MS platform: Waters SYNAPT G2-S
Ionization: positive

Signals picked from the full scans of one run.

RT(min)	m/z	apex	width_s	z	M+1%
9.97	733.538	2.5e2	25	-	-
10.05	311.125	3.9e3	25	1	17
10.05	696.643	1.6e3	12	-	-
10.05	187.126	1.4e3	234	-	-
10.05	343.129	7.8e2	49	-	-
10.05	216.836	7.5e2	138	-	-
10.05	320.863	7.0e2	80	-	-
10.05	359.202	4.7e2	68	-	-
10.05	149.107	4.0e2	223	-	-
10.05	166.108	3.7e2	141	-	-
10.05	172.152	3.6e2	40	-	-
10.05	338.106	3.5e2	52	-	-
10.05	371.161	3.3e2	65	-	-
10.05	138.092	3.1e2	57	-	-
10.11	466.316	1.7e3	12	-	-
10.11	199.180	1.2e3	251	-	-
10.11	379.111	4.9e2	24	-	-
10.11	719.517	4.8e2	68	-	-
10.11	377.207	4.8e2	77	-	-
10.11	229.155	4.5e2	48	-	-
10.11	327.227	3.5e2	48	-	-
10.11	259.095	2.5e2	37	-	-
10.17	164.118	7.1e2	161	-	-
10.17	401.139	5.1e2	69	-	-
10.17	201.109	4.3e2	73	-	-
10.17	231.250	3.7e2	32	-	-
10.17	150.091	3.5e2	44	-	-
10.25	385.233	2.1e3	17	-	-
10.25	441.317	1.3e3	20	-	-
10.25	284.292	8.7e2	20	-	-
10.25	678.437	7.0e2	20	-	-
10.25	336.835	6.3e2	57	-	-
10.25	195.123	4.9e2	40	-	-
10.25	360.360	4.3e2	89	-	-
10.25	577.364	3.9e2	37	-	-
10.25	261.145	3.1e2	77	-	-
10.25	124.075	2.7e2	32	-	-
10.30	383.311	4.3e3	17	-	-
10.30	427.337	3.5e3	17	-	-
10.30	495.336	2.6e3	37	2	47
